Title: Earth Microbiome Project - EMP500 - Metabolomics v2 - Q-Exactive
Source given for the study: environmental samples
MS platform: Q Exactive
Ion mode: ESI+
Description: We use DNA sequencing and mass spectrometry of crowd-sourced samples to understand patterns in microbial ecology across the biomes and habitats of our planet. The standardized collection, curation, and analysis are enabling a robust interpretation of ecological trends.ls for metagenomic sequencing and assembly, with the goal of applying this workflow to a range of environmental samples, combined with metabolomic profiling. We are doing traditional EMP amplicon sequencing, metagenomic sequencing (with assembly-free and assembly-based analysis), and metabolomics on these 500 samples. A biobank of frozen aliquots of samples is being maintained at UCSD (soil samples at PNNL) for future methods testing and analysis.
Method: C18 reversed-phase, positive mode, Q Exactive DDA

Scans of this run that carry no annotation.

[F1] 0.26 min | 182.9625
105.003 (43)
116.988 (77)
134.999 (908)
144.983 (98)
153.009 (602)
162.994 (1000)
172.978 (163)

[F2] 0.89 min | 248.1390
56.975 (83)
68.087 (85)
212.773 (102)
230.104 (243)
248.139 (1000)

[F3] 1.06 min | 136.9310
56.965 (824)
81.070 (496)
91.054 (497)
95.050 (452)
95.085 (400)
109.065 (476)
117.015 (302)
135.151 (286)
136.931 (1000)

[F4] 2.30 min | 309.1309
60.936 (62)
84.081 (86)
113.935 (78)
249.169 (86)
275.335 (67)
291.156 (74)
309.131 (1000)

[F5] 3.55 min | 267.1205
81.070 (37)
84.081 (92)
93.070 (37)
133.101 (44)
138.128 (48)
145.101 (40)
157.101 (43)
185.132 (56)
203.144 (59)
204.174 (43)
211.147 (35)
231.138 (48)
239.179 (90)
267.120 (1000)

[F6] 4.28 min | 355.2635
81.070 (95)
95.085 (95)
105.070 (91)
107.085 (150)
119.086 (102)
133.101 (91)
145.101 (143)
147.117 (99)
159.117 (146)
161.133 (96)
199.148 (96)
213.164 (155)
337.252 (88)
355.265 (1000)

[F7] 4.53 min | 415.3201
81.070 (314)
85.065 (187)
95.085 (255)
107.086 (237)
109.101 (240)
121.101 (180)
135.117 (193)
145.101 (214)
147.117 (183)
159.117 (202)
161.132 (189)
379.300 (282)
397.310 (432)
415.325 (1000)

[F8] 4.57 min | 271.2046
81.070 (153)
95.086 (143)
107.085 (223)
143.086 (153)
145.101 (360)
147.117 (194)
157.101 (122)
159.117 (323)
171.117 (143)
173.132 (111)
185.133 (107)
197.132 (159)
211.148 (114)
253.195 (1000)

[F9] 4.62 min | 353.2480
95.085 (151)
143.085 (346)
157.101 (159)
209.132 (153)
225.164 (216)
235.148 (696)
245.154 (168)
253.159 (519)
271.169 (630)
285.185 (173)
297.185 (305)
317.227 (330)
335.237 (551)
353.243 (1000)

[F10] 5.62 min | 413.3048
81.070 (148)
95.086 (162)
97.101 (179)
107.086 (171)
121.101 (132)
147.117 (153)
159.117 (196)
213.164 (158)
215.180 (144)
253.195 (127)
367.299 (269)
385.310 (497)
395.295 (762)
413.308 (1000)

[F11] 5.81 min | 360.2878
81.070 (121)
82.073 (84)
95.086 (96)
96.089 (112)
107.086 (71)
109.101 (102)
110.105 (76)
122.104 (85)
136.120 (108)
148.120 (77)
150.136 (85)
162.136 (80)
249.175 (72)
360.289 (1000)

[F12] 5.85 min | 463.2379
120.966 (78)
176.992 (759)
195.003 (335)
251.029 (618)
300.261 (125)
309.239 (46)
371.195 (232)
389.205 (31)
402.209 (131)
419.216 (53)
420.220 (348)
463.242 (1000)

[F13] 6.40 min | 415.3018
115.036 (354)
119.085 (101)
323.257 (17)
397.310 (34)
415.303 (1000)

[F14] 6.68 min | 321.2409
67.055 (83)
81.070 (102)
95.085 (109)
105.070 (128)
107.085 (73)
109.101 (78)
121.101 (103)
137.096 (79)
149.096 (76)
159.117 (87)
191.107 (80)
289.181 (105)
303.231 (78)
321.238 (1000)

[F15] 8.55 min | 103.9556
58.066 (104)
62.929 (1000)

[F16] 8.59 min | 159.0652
90.977 (1000)
100.076 (107)

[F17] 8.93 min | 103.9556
58.066 (77)
62.929 (1000)

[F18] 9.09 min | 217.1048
67.882 (63)
80.948 (1000)
90.977 (312)
108.906 (74)
217.105 (956)

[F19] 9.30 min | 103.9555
58.066 (96)
60.081 (46)
62.929 (1000)

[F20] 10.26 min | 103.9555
52.623 (43)
54.130 (45)
61.353 (50)
62.929 (1000)
70.540 (52)
76.076 (64)
90.500 (56)

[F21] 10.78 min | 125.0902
64.943 (61)
65.881 (57)
91.867 (125)
125.090 (1000)

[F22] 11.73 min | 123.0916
51.904 (9)
64.928 (12)
82.065 (24)
83.061 (22)
123.092 (1000)

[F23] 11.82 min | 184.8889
184.112 (391)
184.169 (82)
184.889 (1000)
185.116 (234)

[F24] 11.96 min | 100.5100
57.935 (318)
58.943 (114)
59.061 (63)
59.931 (1000)
72.937 (287)
75.946 (154)
89.002 (240)
90.948 (155)
93.956 (133)
98.007 (133)

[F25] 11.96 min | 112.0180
70.942 (1000)
71.941 (54)
88.004 (110)
88.952 (557)
89.002 (896)
97.009 (46)
98.007 (443)
106.963 (139)

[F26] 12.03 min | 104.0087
60.987 (64)
62.929 (443)
78.997 (159)
97.008 (1000)
99.003 (59)

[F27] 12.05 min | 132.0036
62.929 (300)
72.937 (1000)
88.004 (355)
89.002 (142)
90.903 (289)
90.948 (551)
97.009 (240)
98.007 (86)
99.003 (344)
108.958 (133)
113.964 (618)
115.964 (66)
121.966 (253)
122.019 (685)

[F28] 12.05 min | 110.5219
72.937 (61)
77.999 (142)
87.004 (1000)
88.004 (87)
90.948 (45)
96.009 (60)

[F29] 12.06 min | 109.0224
67.935 (1000)
68.943 (50)
72.937 (80)
77.999 (46)
85.946 (46)
86.006 (383)
87.004 (433)
90.948 (66)

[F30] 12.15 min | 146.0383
55.935 (63)
62.929 (88)
64.928 (98)
90.948 (71)
97.008 (225)
105.954 (59)
118.967 (140)
119.975 (70)
121.966 (227)
122.019 (1000)
122.971 (242)
123.023 (808)
123.964 (528)
124.015 (338)

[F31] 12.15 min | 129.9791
70.942 (57)
77.999 (87)
87.004 (1000)
88.953 (114)
96.009 (110)
97.007 (192)
111.968 (60)
113.964 (299)
120.024 (45)
125.961 (40)

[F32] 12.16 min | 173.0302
90.903 (58)
99.003 (103)
122.019 (599)
131.930 (48)
131.974 (48)
132.004 (129)
149.940 (162)
150.014 (1000)

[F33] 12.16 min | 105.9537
60.987 (40)
64.928 (850)
78.997 (127)
97.008 (1000)
99.003 (89)

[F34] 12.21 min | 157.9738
78.997 (94)
97.008 (388)
106.992 (458)
125.002 (1000)
